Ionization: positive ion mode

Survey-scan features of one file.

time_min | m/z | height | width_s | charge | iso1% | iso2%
13.46 | 115.968 | 2.6e1 | 4 | - | - | -
13.46 | 223.990 | 1.9e1 | 9 | - | - | -
13.46 | 100.950 | 6.1e0 | 5 | - | - | -
13.48 | 526.429 | 8.4e0 | 3 | - | - | -
13.49 | 149.954 | 5.1e0 | 4 | - | - | -
13.50 | 100.009 | 2.1e1 | 6 | - | - | -
13.50 | 165.985 | 2.1e1 | 5 | - | - | -
13.50 | 270.095 | 1.7e1 | 2 | - | - | -
13.50 | 137.959 | 7.1e0 | 4 | - | - | -
13.50 | 101.073 | 2.0e1 | 9 | - | - | -
13.50 | 145.955 | 1.9e1 | 9 | - | - | -
13.51 | 140.993 | 4.4e1 | 6 | - | - | -
13.52 | 243.889 | 3.0e1 | 5 | - | - | -
13.52 | 169.977 | 8.1e0 | 4 | - | - | -
13.53 | 443.328 | 1.7e1 | 3 | - | - | -
13.53 | 578.189 | 1.1e1 | 4 | - | - | -
13.54 | 484.298 | 9.4e0 | 4 | - | - | -
13.55 | 158.960 | 2.0e1 | 7 | - | - | -
13.56 | 142.996 | 1.6e1 | 4 | - | - | -
13.57 | 115.964 | 3.1e1 | 12 | - | - | -
13.57 | 144.990 | 1.2e1 | 4 | - | - | -
13.58 | 113.016 | 2.7e1 | 9 | - | - | -
13.58 | 102.508 | 5.1e0 | 4 | - | - | -
13.59 | 112.517 | 3.3e1 | 18 | - | - | -
13.59 | 167.992 | 6.1e0 | 5 | - | - | -
13.59 | 435.248 | 6.1e0 | 3 | - | - | -
13.60 | 243.886 | 4.3e1 | 9 | - | - | -
13.60 | 401.283 | 6.1e0 | 5 | - | - | -
13.61 | 140.999 | 3.0e1 | 7 | - | - | -
13.61 | 505.244 | 4.7e1 | 7 | - | - | -
13.61 | 141.959 | 3.2e1 | 6 | - | - | -
13.62 | 421.356 | 8.1e0 | 5 | - | - | -
13.63 | 337.279 | 3.0e1 | 8 | - | - | -
13.63 | 223.987 | 1.7e1 | 4 | - | - | -
13.65 | 112.961 | 8.1e0 | 4 | - | - | -
13.65 | 467.262 | 8.1e0 | 4 | - | - | -
13.65 | 688.516 | 6.1e0 | 5 | - | - | -
13.65 | 100.955 | 6.1e0 | 3 | - | - | -
13.66 | 290.609 | 2.5e1 | 12 | - | - | -
13.66 | 711.192 | 7.1e0 | 4 | - | - | -
13.67 | 483.273 | 4.1e1 | 9 | - | - | -
13.67 | 302.983 | 3.4e1 | 8 | - | - | -
13.67 | 241.884 | 2.3e1 | 3 | - | - | -
13.67 | 685.111 | 1.4e1 | 10 | - | - | -
13.67 | 443.335 | 1.3e1 | 3 | - | - | -
13.67 | 408.354 | 1.2e1 | 6 | - | - | -
13.67 | 117.958 | 9.1e0 | 7 | - | - | -
13.67 | 883.608 | 8.1e0 | 7 | - | - | -
13.67 | 102.507 | 7.1e0 | 4 | - | - | -
13.67 | 512.520 | 6.1e0 | 5 | - | - | -
13.67 | 291.893 | 6.1e0 | 5 | - | - | -
13.68 | 541.182 | 3.3e1 | 5 | - | - | -
13.68 | 540.178 | 2.3e1 | 4 | - | - | -
13.69 | 270.096 | 3.7e1 | 8 | - | - | -
13.69 | 965.543 | 1.2e1 | 6 | - | - | -
13.69 | 254.906 | 6.1e0 | 2 | - | - | -
13.70 | 483.267 | 3.9e1 | 8 | - | - | -
13.70 | 271.098 | 2.1e1 | 4 | - | - | -
13.70 | 101.072 | 1.7e1 | 3 | - | - | -
13.70 | 165.987 | 1.7e1 | 7 | - | - | -
13.70 | 182.191 | 9.1e0 | 3 | - | - | -
13.70 | 452.392 | 9.1e0 | 4 | - | - | -
13.71 | 536.190 | 1.2e1 | 5 | - | - | -
13.71 | 158.007 | 9.1e0 | 7 | - | - | -
13.71 | 524.509 | 7.1e0 | 5 | - | - | -
13.72 | 658.490 | 1.2e1 | 6 | - | - | -
13.72 | 291.608 | 1.2e1 | 3 | - | - | -
13.72 | 145.957 | 2.2e1 | 11 | - | - | -
13.72 | 125.970 | 7.6e0 | 4 | - | - | -
13.73 | 130.964 | 7.8e0 | 5 | - | - | -
13.73 | 594.613 | 6.1e0 | 4 | - | - | -
13.73 | 101.969 | 5.1e0 | 6 | - | - | -
13.74 | 100.015 | 2.0e1 | 5 | - | - | -
13.74 | 291.109 | 6.1e0 | 2 | - | - | -
13.75 | 795.535 | 1.4e1 | 4 | - | - | -
13.75 | 443.323 | 1.4e1 | 3 | - | - | -
13.75 | 484.274 | 1.2e1 | 5 | - | - | -
13.75 | 606.608 | 6.1e0 | 5 | - | - | -
13.76 | 256.914 | 9.1e0 | 2 | - | - | -
13.76 | 300.977 | 8.1e0 | 4 | - | - | -
13.77 | 302.973 | 2.1e1 | 4 | - | - | -
13.77 | 142.994 | 2.0e1 | 5 | - | - | -
13.77 | 223.995 | 1.8e1 | 4 | - | - | -
13.78 | 111.520 | 5.3e1 | 30 | - | - | -
13.78 | 834.615 | 1.6e1 | 6 | - | - | -
13.78 | 639.118 | 1.4e1 | 4 | - | - | -
13.78 | 862.635 | 8.1e0 | 6 | - | - | -
13.78 | 291.882 | 7.1e0 | 4 | - | - | -
13.78 | 101.068 | 1.6e1 | 5 | - | - | -
13.78 | 818.599 | 9.7e0 | 5 | - | - | -
13.78 | 335.281 | 8.1e0 | 4 | - | - | -
13.78 | 295.903 | 7.1e0 | 2 | - | - | -
13.79 | 790.568 | 1.7e1 | 3 | - | - | -
13.79 | 137.963 | 1.6e1 | 4 | - | - | -
13.79 | 408.370 | 1.1e1 | 6 | - | - | -
13.80 | 285.915 | 1.1e1 | 4 | - | - | -
13.81 | 113.016 | 3.7e1 | 22 | - | - | -
13.81 | 751.507 | 1.4e1 | 3 | - | - | -
13.82 | 113.965 | 2.3e1 | 24 | - | - | -
13.82 | 110.018 | 2.1e1 | 11 | - | - | -
13.82 | 284.913 | 1.8e1 | 4 | - | - | -
13.82 | 117.961 | 1.3e1 | 10 | - | - | -
13.82 | 128.950 | 9.1e0 | 6 | - | - | -
13.82 | 114.011 | 8.1e0 | 3 | - | - | -
13.82 | 364.347 | 7.1e0 | 4 | - | - | -
13.83 | 473.338 | 1.2e1 | 6 | - | - | -
13.83 | 639.137 | 9.1e0 | 4 | - | - | -
13.83 | 100.959 | 7.1e0 | 5 | - | - | -
13.83 | 186.972 | 3.5e1 | 6 | - | - | -
13.83 | 115.964 | 3.4e1 | 7 | - | - | -
13.84 | 524.367 | 1.7e1 | 4 | - | - | -
13.86 | 340.347 | 2.0e1 | 4 | - | - | -
13.87 | 186.979 | 3.3e1 | 5 | - | - | -
13.87 | 429.314 | 1.5e1 | 5 | - | - | -
13.87 | 144.978 | 9.1e0 | 4 | - | - | -
13.89 | 100.012 | 1.6e1 | 8 | - | - | -
13.89 | 182.964 | 2.9e1 | 10 | - | - | -
13.89 | 142.993 | 1.6e1 | 4 | - | - | -
13.89 | 138.978 | 1.0e1 | 3 | - | - | -
13.89 | 363.314 | 9.1e0 | 4 | - | - | -
13.89 | 125.966 | 7.1e0 | 6 | - | - | -
13.90 | 165.989 | 1.8e1 | 7 | - | - | -
13.91 | 140.995 | 4.0e1 | 13 | - | - | -
13.91 | 241.887 | 2.2e1 | 7 | - | - | -
13.91 | 291.896 | 8.1e0 | 3 | - | - | -
13.91 | 401.273 | 7.1e0 | 6 | - | - | -
13.92 | 114.018 | 8.8e0 | 12 | - | - | -
13.93 | 145.958 | 2.6e1 | 4 | - | - | -
13.93 | 137.966 | 1.1e1 | 6 | - | - | -
13.93 | 101.508 | 1.0e1 | 4 | - | - | -
13.94 | 538.520 | 6.1e0 | 4 | - | - | -
13.94 | 158.962 | 1.4e1 | 4 | - | - | -
13.95 | 550.533 | 1.2e1 | 3 | - | - | -
13.95 | 161.974 | 7.9e0 | 5 | - | - | -
13.96 | 142.998 | 1.9e1 | 5 | - | - | -
13.96 | 623.628 | 7.1e0 | 4 | - | - | -
13.97 | 790.576 | 8.0e0 | 3 | - | - | -
13.97 | 482.379 | 6.1e0 | 3 | - | - | -
13.98 | 207.035 | 6.1e0 | 4 | - | - | -
13.99 | 186.974 | 3.9e1 | 5 | - | - | -
13.99 | 223.993 | 1.9e1 | 6 | - | - | -
13.99 | 101.067 | 1.9e1 | 4 | - | - | -
13.99 | 165.985 | 1.8e1 | 5 | - | - | -
14.00 | 125.968 | 1.2e1 | 5 | - | - | -
14.00 | 422.382 | 1.0e1 | 3 | - | - | -
14.00 | 145.953 | 2.2e1 | 4 | - | - | -
14.00 | 550.516 | 1.2e1 | 6 | - | - | -
14.01 | 241.879 | 2.0e1 | 4 | - | - | -
14.01 | 258.920 | 9.6e0 | 4 | - | - | -
14.01 | 452.403 | 8.1e0 | 7 | - | - | -
14.01 | 149.021 | 6.8e0 | 5 | - | - | -
14.02 | 141.957 | 2.7e1 | 5 | - | - | -
14.02 | 284.910 | 1.7e1 | 5 | - | - | -
14.02 | 156.991 | 1.5e1 | 6 | - | - | -
14.02 | 144.980 | 1.4e1 | 4 | - | - | -
14.02 | 178.995 | 9.1e0 | 6 | - | - | -
14.03 | 526.417 | 1.4e1 | 5 | - | - | -
14.03 | 137.966 | 1.2e1 | 3 | - | - | -
14.04 | 125.978 | 1.0e1 | 3 | - | - | -
14.05 | 115.966 | 3.1e1 | 17 | - | - | -
14.05 | 110.015 | 2.0e1 | 7 | - | - | -
14.05 | 100.012 | 1.6e1 | 9 | - | - | -
14.05 | 124.965 | 9.1e0 | 8 | - | - | -
14.05 | 101.010 | 1.2e1 | 3 | - | - | -
14.05 | 835.625 | 1.1e1 | 4 | - | - | -
14.05 | 144.973 | 1.1e1 | 5 | - | - | -
14.06 | 538.535 | 1.0e1 | 4 | - | - | -
14.08 | 790.584 | 1.5e1 | 4 | - | - | -
14.08 | 818.599 | 1.1e1 | 4 | - | - | -
14.08 | 619.442 | 7.1e0 | 4 | - | - | -
14.09 | 101.072 | 2.5e1 | 20 | - | - | -
14.09 | 114.014 | 1.2e1 | 13 | - | - | -
14.09 | 101.505 | 1.2e1 | 9 | - | - | -
14.09 | 580.561 | 9.1e0 | 2 | - | - | -
14.09 | 125.968 | 9.1e0 | 3 | - | - | -
14.09 | 791.576 | 8.1e0 | 7 | - | - | -
14.09 | 620.608 | 8.1e0 | 8 | - | - | -
14.10 | 143.959 | 5.2e1 | 6 | - | - | -
14.10 | 796.527 | 7.1e0 | 4 | - | - | -
14.10 | 582.592 | 7.1e0 | 3 | - | - | -
14.11 | 110.019 | 1.7e1 | 14 | - | - | -
14.11 | 774.604 | 1.3e1 | 4 | - | - | -
14.11 | 142.989 | 2.1e1 | 12 | - | - | -
14.11 | 245.880 | 1.9e1 | 6 | - | - | -
14.11 | 241.883 | 1.8e1 | 5 | - | - | -
14.12 | 113.967 | 1.1e1 | 6 | - | - | -
14.12 | 244.884 | 8.1e0 | 3 | - | - | -
14.13 | 158.961 | 2.0e1 | 4 | - | - | -
14.14 | 186.984 | 3.7e1 | 9 | - | - | -
14.14 | 570.456 | 1.0e1 | 4 | - | - | -
14.15 | 256.913 | 1.3e1 | 5 | - | - | -
14.15 | 137.970 | 1.0e1 | 3 | - | - | -
14.15 | 103.959 | 6.1e0 | 5 | - | - | -
14.16 | 141.982 | 5.0e1 | 4 | - | - | -
14.16 | 352.317 | 2.7e1 | 5 | - | - | -
14.16 | 100.015 | 1.3e1 | 5 | - | - | -
14.17 | 140.995 | 3.9e1 | 10 | - | - | -
14.17 | 125.972 | 1.2e1 | 7 | - | - | -
14.17 | 117.958 | 1.2e1 | 6 | - | - | -
14.17 | 590.560 | 7.1e0 | 3 | - | - | -
